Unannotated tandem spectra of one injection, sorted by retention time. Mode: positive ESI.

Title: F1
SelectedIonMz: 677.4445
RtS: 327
mass: [117.089, 233.172, 273.197, 281.268, 289.147, 371.029, 498.863, 538.516, 663.005, 677.442]
ab: [7.01, 11.32, 9.70, 9.44, 10.78, 8.62, 8.89, 8.09, 7.28, 100.00]

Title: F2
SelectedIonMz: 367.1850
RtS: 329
mass: [211.067, 213.085, 235.174, 321.153, 332.873, 351.269, 360.259, 365.110, 365.169, 367.186]
ab: [8.59, 7.67, 7.98, 9.81, 8.28, 8.28, 9.81, 9.81, 11.96, 100.00]

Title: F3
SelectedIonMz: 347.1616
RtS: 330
mass: [117.069, 217.203, 247.120, 256.944, 283.219, 316.886, 327.291, 340.182, 345.128, 347.163]
ab: [9.79, 14.54, 7.71, 7.71, 9.79, 7.42, 9.50, 11.27, 7.71, 100.00]

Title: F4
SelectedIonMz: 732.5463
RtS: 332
mass: [83.048, 117.089, 175.136, 193.100, 291.213, 349.262, 394.234, 625.239, 715.513, 732.551]
ab: [12.37, 25.46, 16.72, 13.45, 15.27, 17.82, 12.37, 12.73, 15.27, 100.00]

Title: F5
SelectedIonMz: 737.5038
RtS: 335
mass: [86.096, 298.961, 404.876, 427.103, 510.810, 535.100, 649.343, 676.193, 733.551, 737.505]
ab: [2.37, 2.84, 4.54, 4.92, 2.84, 2.65, 2.65, 2.37, 4.35, 100.00]

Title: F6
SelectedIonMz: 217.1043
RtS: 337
mass: [107.086, 142.132, 150.062, 186.104, 207.100, 215.089, 217.105]
ab: [7.08, 10.91, 11.51, 5.01, 12.39, 7.67, 100.00]

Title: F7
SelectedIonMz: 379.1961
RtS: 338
mass: [130.049, 142.169, 198.938, 217.092, 257.956, 260.827, 307.903, 317.041, 320.945, 360.995]
ab: [65.23, 76.05, 47.81, 45.65, 100.00, 47.81, 52.16, 50.00, 47.81, 50.00]

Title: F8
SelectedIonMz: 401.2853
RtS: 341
mass: [108.992, 147.079, 181.015, 197.035, 251.254, 259.201, 272.083, 281.138, 399.310, 401.290]
ab: [8.28, 10.19, 9.88, 10.83, 12.10, 14.97, 8.92, 9.88, 10.51, 100.00]

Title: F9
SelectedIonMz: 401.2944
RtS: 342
mass: [188.962, 190.090, 215.993, 277.099, 316.117, 342.831, 358.998, 363.236, 399.346, 401.289]
ab: [7.29, 8.81, 8.21, 7.90, 10.33, 10.03, 7.60, 10.64, 8.81, 100.00]

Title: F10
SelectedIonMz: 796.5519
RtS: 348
mass: [149.025, 234.007, 331.225, 373.053, 404.147, 430.072, 554.916, 679.011, 728.681, 796.543]
ab: [25.17, 16.33, 17.01, 21.09, 25.17, 16.33, 21.09, 19.05, 27.90, 100.00]

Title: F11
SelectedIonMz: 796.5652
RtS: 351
mass: [196.980, 208.114, 228.127, 520.461, 596.351, 631.495, 661.036, 665.454, 705.473, 709.041]
ab: [86.50, 89.16, 83.78, 75.66, 72.94, 78.39, 100.00, 81.05, 81.05, 72.94]

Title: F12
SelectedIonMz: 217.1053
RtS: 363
mass: [80.948, 83.015, 125.133, 152.974, 160.064, 167.086, 173.043, 174.943, 217.106]
ab: [6.54, 8.17, 9.81, 5.72, 8.72, 10.08, 8.45, 10.90, 100.00]

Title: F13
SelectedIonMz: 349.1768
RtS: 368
mass: [95.087, 131.084, 200.022, 227.209, 232.129, 273.123, 314.220, 314.661, 347.155, 349.181]
ab: [8.86, 9.18, 10.44, 8.54, 10.76, 13.61, 12.34, 8.54, 13.93, 100.00]

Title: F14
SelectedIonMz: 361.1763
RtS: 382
mass: [119.084, 149.009, 200.978, 235.201, 260.985, 297.748, 327.291, 340.091, 359.362, 361.177]
ab: [3.98, 4.12, 3.55, 4.97, 4.26, 5.97, 4.26, 4.12, 3.69, 100.00]

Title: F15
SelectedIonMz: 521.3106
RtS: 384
mass: [156.037, 225.997, 244.827, 270.982, 336.061, 341.298, 379.128, 409.121, 474.981, 521.307]
ab: [9.42, 8.59, 6.93, 6.93, 7.48, 11.08, 7.48, 9.97, 7.20, 100.00]

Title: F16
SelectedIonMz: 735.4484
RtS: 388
mass: [88.046, 89.051, 142.937, 313.279, 326.895, 353.063, 689.457, 690.469, 732.555, 735.455]
ab: [9.20, 8.91, 8.04, 12.35, 8.33, 12.07, 15.81, 8.91, 11.49, 100.00]

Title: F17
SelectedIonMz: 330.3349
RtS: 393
mass: [106.085, 243.142, 250.256, 307.197, 310.314, 311.314, 312.322, 328.278, 330.339]
ab: [11.27, 11.87, 8.61, 12.76, 9.79, 10.98, 6.23, 6.82, 100.00]

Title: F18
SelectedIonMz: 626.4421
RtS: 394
mass: [291.938, 327.964, 344.150, 394.966, 413.986, 447.181, 622.941, 622.982, 623.031, 624.028]
ab: [11.44, 9.74, 8.51, 11.44, 9.97, 13.38, 9.00, 11.19, 100.00, 27.73]

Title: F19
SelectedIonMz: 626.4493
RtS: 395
mass: [210.049, 244.941, 255.904, 291.939, 521.207, 541.015, 583.094, 623.035, 624.033, 626.450]
ab: [7.93, 8.14, 8.35, 14.40, 7.93, 13.99, 7.73, 100.00, 33.20, 10.44]

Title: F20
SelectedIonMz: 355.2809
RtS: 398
mass: [85.043, 93.035, 117.071, 121.065, 149.097, 175.980, 225.061, 331.305, 332.289, 355.284]
ab: [10.31, 18.21, 15.81, 11.68, 11.68, 10.31, 11.68, 38.48, 11.00, 100.00]

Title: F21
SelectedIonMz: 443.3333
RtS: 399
mass: [99.987, 126.125, 156.987, 188.122, 241.177, 254.010, 293.234, 440.828, 441.279, 443.331]
ab: [7.73, 9.12, 8.01, 8.01, 8.56, 7.18, 6.90, 6.90, 17.41, 100.00]

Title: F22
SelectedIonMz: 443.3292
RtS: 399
mass: [131.004, 205.080, 255.153, 264.962, 365.924, 379.777, 383.178, 419.193, 441.343, 443.329]
ab: [8.62, 7.99, 10.22, 6.71, 7.67, 9.27, 8.31, 6.39, 6.39, 100.00]

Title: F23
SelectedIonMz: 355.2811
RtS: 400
mass: [77.011, 96.015, 132.093, 147.150, 291.056, 296.329, 313.298, 331.306, 332.311, 355.278]
ab: [8.86, 13.28, 10.94, 8.33, 9.64, 8.59, 9.89, 34.11, 16.66, 100.00]

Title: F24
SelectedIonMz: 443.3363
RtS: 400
mass: [164.932, 171.096, 209.218, 337.232, 362.838, 380.009, 420.824, 438.008, 441.074, 441.313]
ab: [42.01, 42.01, 42.01, 84.03, 58.02, 47.99, 56.02, 44.02, 50.00, 100.00]

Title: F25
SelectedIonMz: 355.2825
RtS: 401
mass: [77.005, 95.084, 99.064, 114.076, 149.089, 233.108, 331.299, 332.300, 349.309, 355.280]
ab: [7.71, 7.71, 7.71, 8.64, 8.95, 9.57, 19.45, 17.90, 12.04, 100.00]

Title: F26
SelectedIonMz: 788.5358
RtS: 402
mass: [83.047, 87.044, 164.927, 235.061, 261.160, 306.288, 440.860, 456.816, 702.503, 788.542]
ab: [7.78, 26.95, 8.08, 8.39, 8.39, 9.58, 8.39, 8.98, 10.78, 100.00]

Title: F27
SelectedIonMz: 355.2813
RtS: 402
mass: [106.964, 131.089, 178.177, 272.065, 313.299, 314.289, 331.300, 332.298, 349.306, 355.284]
ab: [5.83, 7.96, 7.77, 7.18, 8.15, 10.29, 24.07, 12.04, 6.60, 100.00]

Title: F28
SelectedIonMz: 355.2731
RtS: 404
mass: [75.022, 85.044, 107.051, 117.075, 132.993, 163.116, 313.307, 331.305, 332.319, 349.319]
ab: [13.43, 15.05, 26.34, 12.36, 24.73, 13.43, 25.27, 100.00, 19.36, 33.33]

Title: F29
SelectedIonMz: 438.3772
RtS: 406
mass: [85.098, 89.061, 98.984, 133.085, 195.121, 239.112, 239.144, 247.244, 421.351, 438.382]
ab: [15.21, 16.19, 45.95, 15.21, 11.65, 11.98, 23.30, 11.65, 100.00, 13.27]

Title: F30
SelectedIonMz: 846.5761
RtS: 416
mass: [87.043, 145.083, 287.176, 291.230, 417.286, 573.423, 665.306, 805.524, 844.578, 846.575]
ab: [96.09, 17.97, 9.58, 9.28, 10.18, 11.68, 8.69, 12.57, 10.48, 100.00]

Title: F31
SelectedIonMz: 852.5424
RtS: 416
mass: [161.131, 373.307, 691.453, 763.375, 787.671, 792.427, 805.546, 806.544, 848.583, 852.539]
ab: [19.38, 23.12, 25.62, 23.12, 18.75, 18.75, 58.14, 29.38, 29.38, 100.00]

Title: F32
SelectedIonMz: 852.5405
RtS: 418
mass: [203.130, 204.129, 286.249, 425.344, 494.107, 601.354, 632.155, 805.547, 850.698, 852.538]
ab: [19.89, 20.96, 19.36, 16.67, 16.13, 18.29, 17.20, 21.51, 17.20, 100.00]

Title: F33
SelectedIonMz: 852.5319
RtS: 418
mass: [164.920, 313.284, 322.149, 435.168, 496.203, 523.468, 672.393, 805.538, 848.570, 852.539]
ab: [18.83, 21.42, 18.18, 20.13, 18.83, 18.83, 18.83, 29.88, 19.48, 100.00]

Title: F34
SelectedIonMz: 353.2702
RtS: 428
mass: [171.062, 195.131, 245.089, 291.141, 311.227, 313.293, 318.786, 331.301, 332.314, 351.219]
ab: [9.49, 14.58, 10.85, 12.88, 10.17, 45.43, 9.49, 100.00, 14.58, 29.15]

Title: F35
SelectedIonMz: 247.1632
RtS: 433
mass: [83.059, 118.084, 124.087, 148.086, 185.127, 189.114, 194.135, 206.140, 222.149, 247.163]
ab: [8.26, 7.17, 100.00, 12.40, 12.12, 7.99, 9.37, 17.63, 8.81, 33.33]

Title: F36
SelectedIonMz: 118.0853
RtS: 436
mass: [75.810, 118.085]
ab: [13.17, 100.00]

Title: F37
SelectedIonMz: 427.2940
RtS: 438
mass: [117.095, 151.115, 156.141, 179.081, 262.865, 317.981, 320.855, 391.196, 425.368, 425.401]
ab: [65.85, 78.05, 100.00, 56.10, 53.66, 70.73, 56.10, 75.61, 51.22, 63.41]

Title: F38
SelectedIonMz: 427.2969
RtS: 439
mass: [164.924, 189.011, 204.127, 257.088, 257.957, 292.052, 394.742, 408.773, 425.327, 427.301]
ab: [5.99, 8.20, 10.41, 7.89, 11.36, 8.51, 11.67, 7.89, 8.20, 100.00]

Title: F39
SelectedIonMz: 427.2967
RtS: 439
mass: [133.088, 164.935, 178.060, 216.921, 224.194, 277.891, 387.266, 425.222, 425.326, 427.299]
ab: [4.90, 6.18, 5.33, 4.90, 4.69, 3.84, 4.48, 4.05, 6.61, 100.00]

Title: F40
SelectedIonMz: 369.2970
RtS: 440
mass: [80.945, 155.032, 155.079, 161.006, 177.107, 231.068, 236.138, 252.177, 352.391, 369.296]
ab: [6.15, 8.00, 8.31, 10.46, 8.62, 8.92, 7.39, 8.62, 8.00, 100.00]

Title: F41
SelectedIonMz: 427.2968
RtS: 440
mass: [101.055, 137.132, 254.879, 268.942, 299.209, 343.181, 381.114, 425.217, 425.285, 427.302]
ab: [6.70, 9.53, 5.15, 9.80, 9.28, 5.67, 5.93, 5.41, 14.95, 100.00]

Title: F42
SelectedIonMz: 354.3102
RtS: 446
mass: [103.057, 113.076, 125.059, 125.128, 282.040, 313.293, 314.208, 316.111, 326.217, 331.302]
ab: [9.36, 8.36, 7.69, 8.36, 9.36, 10.03, 10.70, 8.70, 11.04, 100.00]

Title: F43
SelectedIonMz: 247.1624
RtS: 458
mass: [124.086, 136.119, 180.867, 203.998, 206.141]
ab: [100.00, 7.73, 6.62, 6.18, 10.82]

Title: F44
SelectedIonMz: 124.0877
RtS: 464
mass: [83.060, 124.086]
ab: [6.33, 100.00]

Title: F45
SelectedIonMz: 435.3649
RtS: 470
mass: [79.053, 98.983, 141.094, 182.982, 193.049, 196.978, 238.101, 317.233, 433.148, 433.283]
ab: [10.19, 100.00, 8.95, 8.03, 8.33, 15.73, 10.19, 10.19, 8.95, 12.96]

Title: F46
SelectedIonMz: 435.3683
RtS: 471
mass: [95.086, 98.983, 116.990, 197.012, 201.164, 210.992, 267.144, 267.173, 391.829, 433.293]
ab: [14.67, 100.00, 6.88, 6.88, 8.69, 9.58, 8.08, 7.48, 8.98, 10.18]

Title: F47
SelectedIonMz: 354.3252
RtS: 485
mass: [77.006, 95.016, 109.098, 117.070, 313.292, 314.269, 331.304, 332.302, 349.309, 354.322]
ab: [15.12, 13.92, 8.06, 7.86, 25.61, 7.66, 100.00, 12.30, 7.86, 51.81]

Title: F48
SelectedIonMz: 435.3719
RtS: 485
mass: [98.982, 99.988, 173.125, 177.163, 215.992, 228.996, 290.242, 394.759, 433.298, 435.370]
ab: [100.00, 8.64, 10.38, 8.64, 14.12, 9.22, 13.83, 9.51, 32.57, 19.02]

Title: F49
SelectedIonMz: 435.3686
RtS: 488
mass: [85.099, 98.982, 167.087, 197.016, 198.010, 306.097, 310.108, 321.126, 410.264, 415.257]
ab: [8.31, 100.00, 4.48, 11.51, 5.33, 5.97, 4.90, 5.76, 8.31, 5.33]

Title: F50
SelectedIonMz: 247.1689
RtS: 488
mass: [107.057, 124.086, 125.090, 148.085, 189.110, 247.165]
ab: [6.48, 100.00, 15.03, 21.24, 4.66, 31.35]

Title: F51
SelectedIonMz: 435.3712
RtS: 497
mass: [87.043, 98.983, 119.086, 178.997, 198.998, 199.166, 210.993, 211.238, 423.917, 433.308]
ab: [5.62, 100.00, 4.92, 5.62, 4.75, 5.98, 5.98, 4.39, 5.27, 13.00]

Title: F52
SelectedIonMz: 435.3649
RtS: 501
mass: [98.983, 107.085, 116.993, 217.002, 267.177, 304.135, 353.020, 398.260, 426.322, 433.303]
ab: [100.00, 6.02, 14.10, 5.64, 10.90, 5.64, 6.77, 5.64, 6.02, 12.78]

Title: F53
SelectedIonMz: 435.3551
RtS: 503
mass: [98.983, 116.994, 197.004, 200.009, 213.008, 228.993, 241.278, 267.160, 287.058, 433.293]
ab: [100.00, 15.66, 7.46, 3.92, 7.71, 4.90, 3.55, 5.02, 3.67, 11.51]

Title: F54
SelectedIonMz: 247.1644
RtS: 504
mass: [124.086, 125.087, 163.905, 182.066, 189.109, 205.057, 206.133, 216.085, 226.896, 247.161]
ab: [100.00, 17.98, 5.62, 9.55, 9.83, 7.03, 8.15, 7.03, 7.03, 16.30]

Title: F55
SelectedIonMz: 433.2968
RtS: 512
mass: [90.979, 98.983, 116.993, 214.982, 228.992, 281.108, 283.101, 431.294, 431.354, 433.298]
ab: [9.09, 100.00, 23.94, 7.79, 19.67, 8.16, 7.60, 10.39, 8.72, 22.81]

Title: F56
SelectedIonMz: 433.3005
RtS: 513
mass: [98.984, 116.998, 194.990, 213.009, 230.975, 247.014, 267.177, 283.080, 431.338, 433.296]
ab: [100.00, 6.38, 5.22, 9.42, 4.49, 10.58, 9.56, 5.36, 5.36, 28.27]

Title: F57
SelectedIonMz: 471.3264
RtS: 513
mass: [149.100, 197.111, 263.945, 282.309, 303.831, 306.818, 307.103, 416.078, 469.384, 471.330]
ab: [9.59, 11.15, 8.05, 8.36, 10.53, 13.00, 8.98, 8.05, 19.51, 100.00]

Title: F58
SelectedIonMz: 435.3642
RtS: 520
mass: [89.057, 98.983, 116.994, 121.065, 179.001, 190.892, 197.011, 213.009, 267.174, 433.296]
ab: [3.43, 100.00, 13.09, 3.95, 5.40, 3.74, 6.65, 4.46, 5.09, 23.89]

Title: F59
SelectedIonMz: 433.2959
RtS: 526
mass: [98.984, 180.981, 197.010, 198.991, 213.004, 228.998, 267.178, 297.110, 431.346, 433.297]
ab: [100.00, 7.69, 9.89, 10.21, 12.72, 11.61, 13.02, 8.64, 18.05, 52.10]

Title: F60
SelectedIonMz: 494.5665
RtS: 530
mass: [98.983, 207.057, 239.146, 253.187, 284.808, 305.280, 409.228, 454.306, 492.285, 494.560]
ab: [13.10, 6.90, 6.44, 5.29, 5.06, 5.52, 5.75, 5.06, 7.13, 100.00]

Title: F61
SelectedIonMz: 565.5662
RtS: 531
mass: [282.280, 283.279, 298.269, 299.306, 309.329, 310.310, 311.313, 327.344, 563.378, 565.570]
ab: [64.70, 11.07, 9.79, 22.13, 30.22, 53.17, 20.00, 11.70, 15.32, 100.00]

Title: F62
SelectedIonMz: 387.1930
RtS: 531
mass: [83.085, 304.310, 312.315, 339.340, 340.284, 341.197, 384.737, 385.265, 385.294, 387.198]
ab: [7.51, 6.99, 8.29, 12.95, 8.29, 17.87, 7.77, 9.07, 13.99, 100.00]

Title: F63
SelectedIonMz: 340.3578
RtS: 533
mass: [100.062, 103.089, 109.106, 177.167, 203.178, 251.890, 322.798, 338.282, 338.341, 340.361]
ab: [9.25, 9.83, 12.14, 9.25, 9.83, 9.25, 10.11, 16.48, 36.99, 100.00]

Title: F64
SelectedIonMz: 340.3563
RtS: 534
mass: [85.951, 115.096, 121.105, 135.112, 163.150, 205.067, 215.093, 268.257, 338.337, 340.360]
ab: [7.58, 8.75, 11.95, 9.62, 10.50, 7.87, 10.21, 9.62, 42.55, 100.00]

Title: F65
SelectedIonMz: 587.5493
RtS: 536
mass: [81.028, 117.094, 152.104, 191.110, 249.026, 347.213, 351.238, 538.866, 585.453, 587.552]
ab: [5.32, 5.32, 4.10, 4.86, 4.25, 4.25, 5.17, 4.10, 4.41, 100.00]

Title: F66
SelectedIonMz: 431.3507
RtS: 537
mass: [90.976, 98.983, 149.102, 151.078, 167.071, 190.905, 245.138, 429.279, 429.320, 431.356]
ab: [14.16, 28.32, 10.98, 13.59, 15.32, 13.87, 11.27, 13.29, 19.08, 100.00]

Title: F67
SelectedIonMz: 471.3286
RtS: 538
mass: [147.115, 164.080, 176.071, 211.085, 251.194, 419.243, 423.333, 468.550, 469.315, 471.328]
ab: [10.35, 9.66, 10.00, 9.66, 11.04, 11.72, 8.97, 9.66, 14.14, 100.00]

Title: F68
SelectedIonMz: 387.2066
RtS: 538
mass: [82.947, 103.060, 115.061, 176.993, 190.899, 247.225, 311.216, 341.140, 385.258, 385.290]
ab: [42.17, 46.07, 39.22, 25.49, 33.34, 27.46, 24.51, 26.47, 100.00, 33.34]

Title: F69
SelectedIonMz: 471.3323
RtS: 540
mass: [88.047, 124.114, 231.143, 300.969, 378.979, 436.411, 468.358, 468.559, 469.326, 471.328]
ab: [11.15, 8.85, 9.18, 7.54, 10.49, 9.18, 7.54, 13.44, 12.46, 100.00]

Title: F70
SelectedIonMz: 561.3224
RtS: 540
mass: [215.146, 281.297, 282.279, 299.307, 309.323, 310.312, 311.319, 327.338, 559.380, 561.323]
ab: [4.20, 17.99, 99.90, 14.38, 8.92, 100.00, 3.91, 7.37, 27.95, 20.50]

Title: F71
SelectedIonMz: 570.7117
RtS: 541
mass: [282.279, 283.285, 284.291, 285.292, 311.311, 312.313, 327.329, 567.567, 568.407, 568.572]
ab: [29.74, 41.46, 24.37, 17.09, 41.14, 31.64, 18.36, 100.00, 23.73, 60.11]

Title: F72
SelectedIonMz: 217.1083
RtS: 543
mass: [123.031, 177.949, 217.104]
ab: [7.03, 9.70, 100.00]

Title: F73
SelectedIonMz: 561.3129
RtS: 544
mass: [281.299, 282.279, 283.287, 299.304, 309.325, 310.310, 311.316, 327.333, 559.385, 559.522]
ab: [13.02, 99.02, 6.67, 15.01, 12.34, 100.00, 5.98, 10.04, 14.79, 4.60]

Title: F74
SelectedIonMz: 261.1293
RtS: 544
mass: [161.134, 175.061, 184.889, 189.084, 231.027, 232.034, 232.158, 245.145, 246.025, 261.127]
ab: [8.61, 7.78, 5.00, 12.78, 7.78, 6.39, 8.61, 5.00, 9.44, 100.00]

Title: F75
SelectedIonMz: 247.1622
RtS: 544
mass: [83.053, 83.084, 107.057, 124.087, 125.091, 147.092, 162.911, 206.133, 244.162, 247.164]
ab: [8.36, 4.96, 7.57, 100.00, 6.52, 10.44, 4.96, 7.05, 6.01, 10.18]

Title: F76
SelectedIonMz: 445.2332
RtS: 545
mass: [160.096, 162.911, 175.108, 219.207, 257.134, 268.077, 314.198, 315.151, 399.240, 443.331]
ab: [14.51, 15.55, 13.48, 15.55, 12.96, 11.92, 11.92, 11.92, 24.37, 100.00]

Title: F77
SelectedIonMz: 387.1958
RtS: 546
mass: [83.082, 97.095, 160.082, 321.295, 339.329, 340.339, 341.193, 385.213, 385.258, 387.198]
ab: [5.80, 5.07, 6.28, 6.04, 5.80, 5.31, 14.98, 14.98, 37.92, 100.00]

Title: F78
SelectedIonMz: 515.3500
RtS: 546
mass: [88.068, 142.024, 190.902, 216.172, 342.313, 431.329, 470.309, 475.415, 513.364, 515.352]
ab: [7.03, 6.81, 7.69, 7.91, 7.69, 8.35, 6.37, 7.03, 6.37, 100.00]

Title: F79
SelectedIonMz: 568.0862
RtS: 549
mass: [281.297, 282.279, 283.283, 299.307, 309.325, 310.310, 311.313, 327.336, 565.567, 566.568]
ab: [10.33, 91.46, 24.50, 18.43, 18.48, 100.00, 15.89, 11.71, 94.09, 59.96]

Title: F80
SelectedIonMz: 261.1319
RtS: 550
mass: [145.042, 190.998, 231.024, 246.052, 261.131]
ab: [7.61, 8.42, 6.79, 17.66, 100.00]

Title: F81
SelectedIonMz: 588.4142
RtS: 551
mass: [117.092, 118.094, 190.909, 231.030, 310.309, 331.200, 457.350, 531.274, 586.056, 586.463]
ab: [100.00, 40.95, 66.27, 46.96, 72.29, 44.58, 45.78, 61.44, 46.96, 53.01]

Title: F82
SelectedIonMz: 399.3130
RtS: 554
mass: [132.090, 180.875, 190.896, 196.106, 204.145, 291.054, 355.199, 397.131, 397.312, 399.308]
ab: [8.10, 8.10, 13.68, 9.50, 6.70, 9.22, 6.98, 5.87, 8.66, 100.00]

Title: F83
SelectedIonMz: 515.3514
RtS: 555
mass: [208.911, 214.877, 269.174, 290.825, 427.261, 475.286, 494.424, 497.411, 513.357, 515.358]
ab: [12.22, 10.29, 9.97, 14.47, 9.64, 10.61, 11.25, 10.93, 11.25, 100.00]

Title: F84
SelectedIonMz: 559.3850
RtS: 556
mass: [87.043, 99.077, 115.067, 203.123, 282.275, 341.963, 343.777, 556.392, 557.415, 559.384]
ab: [31.23, 9.45, 9.74, 14.61, 10.03, 10.31, 11.18, 32.08, 15.19, 100.00]

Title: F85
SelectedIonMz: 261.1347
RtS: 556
mass: [119.086, 163.004, 231.027, 244.181, 245.147]
ab: [41.17, 27.05, 100.00, 40.00, 24.71]

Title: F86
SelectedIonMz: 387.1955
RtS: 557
mass: [122.095, 179.128, 223.182, 234.180, 338.325, 340.342, 371.188, 371.224, 385.189, 385.281]
ab: [29.47, 37.89, 44.21, 20.00, 20.00, 29.47, 37.89, 22.11, 46.32, 100.00]

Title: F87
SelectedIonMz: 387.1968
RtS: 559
mass: [198.880, 204.986, 262.124, 314.983, 339.354, 385.118, 385.189, 385.256, 385.350, 387.199]
ab: [4.23, 4.23, 5.41, 4.74, 10.32, 6.09, 4.74, 45.34, 7.45, 100.00]

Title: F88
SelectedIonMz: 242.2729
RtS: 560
mass: [184.893, 185.092, 217.121]
ab: [68.74, 100.00, 87.48]

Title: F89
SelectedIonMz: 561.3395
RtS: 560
mass: [85.102, 190.907, 281.290, 282.279, 310.310, 327.340, 558.576, 559.335, 559.380, 559.501]
ab: [11.20, 10.65, 17.49, 89.62, 100.00, 14.21, 10.93, 32.50, 72.15, 10.93]

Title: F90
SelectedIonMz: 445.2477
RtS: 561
mass: [85.099, 107.965, 121.069, 137.055, 295.190, 326.989, 341.155, 399.239, 443.295, 443.329]
ab: [13.72, 17.65, 26.47, 14.71, 13.72, 19.60, 12.74, 50.47, 32.82, 100.00]

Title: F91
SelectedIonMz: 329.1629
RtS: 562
mass: [155.072, 198.047, 267.012, 282.243, 283.154, 284.816, 285.134, 286.310, 302.817, 327.191]
ab: [31.35, 25.32, 32.54, 26.51, 33.74, 19.29, 36.16, 100.00, 22.90, 39.77]

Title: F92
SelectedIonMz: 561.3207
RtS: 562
mass: [208.916, 281.295, 282.279, 310.310, 311.298, 327.334, 559.383, 559.481, 559.520, 561.324]
ab: [9.76, 13.92, 46.56, 54.10, 9.12, 7.04, 97.27, 9.12, 28.64, 100.00]

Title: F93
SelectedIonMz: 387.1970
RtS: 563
mass: [97.062, 136.034, 257.101, 283.145, 339.212, 371.224, 384.110, 385.252, 385.353, 387.198]
ab: [10.85, 7.43, 5.42, 5.02, 5.02, 4.82, 5.82, 19.48, 6.23, 100.00]

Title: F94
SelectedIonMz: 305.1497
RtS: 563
mass: [80.945, 113.059, 124.085, 216.095, 285.063, 287.182, 303.109, 303.192]
ab: [67.46, 48.84, 58.14, 53.47, 67.46, 53.47, 100.00, 48.84]

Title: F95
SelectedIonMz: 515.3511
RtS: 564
mass: [87.041, 117.092, 190.900, 262.861, 376.070, 442.447, 445.803, 454.861, 456.037, 515.358]
ab: [14.16, 6.86, 11.06, 6.86, 7.52, 7.52, 7.52, 7.08, 6.86, 100.00]

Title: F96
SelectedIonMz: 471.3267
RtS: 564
mass: [121.016, 133.106, 147.121, 175.145, 175.957, 335.252, 365.155, 413.817, 468.319, 471.330]
ab: [4.51, 5.19, 4.74, 9.48, 7.22, 5.19, 4.74, 7.45, 8.35, 100.00]

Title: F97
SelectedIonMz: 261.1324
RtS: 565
mass: [111.068, 149.057, 176.109, 185.099, 231.022, 246.051, 259.089]
ab: [52.16, 23.18, 57.95, 33.32, 100.00, 40.57, 47.81]

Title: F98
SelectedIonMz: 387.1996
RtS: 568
mass: [174.996, 321.322, 341.196, 342.201, 349.211, 371.226, 385.255, 385.287, 385.341, 387.200]
ab: [6.20, 5.98, 8.76, 6.62, 5.34, 10.89, 35.03, 18.16, 8.33, 100.00]

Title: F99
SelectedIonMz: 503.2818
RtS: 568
mass: [101.060, 142.941, 165.928, 293.165, 318.080, 484.359, 487.266, 501.344, 501.392, 503.280]
ab: [8.57, 8.31, 7.79, 8.57, 10.13, 8.57, 7.79, 16.63, 9.87, 100.00]

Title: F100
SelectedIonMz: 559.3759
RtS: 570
mass: [87.045, 141.877, 157.084, 161.094, 273.134, 282.273, 370.193, 556.425, 557.353, 559.378]
ab: [11.75, 8.00, 8.00, 6.75, 12.74, 7.75, 6.75, 9.25, 9.75, 100.00]

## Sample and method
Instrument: maXis
Study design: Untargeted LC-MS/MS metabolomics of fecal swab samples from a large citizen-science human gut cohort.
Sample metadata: run type: blank
Study: AmericanGut3K dataset
Accession: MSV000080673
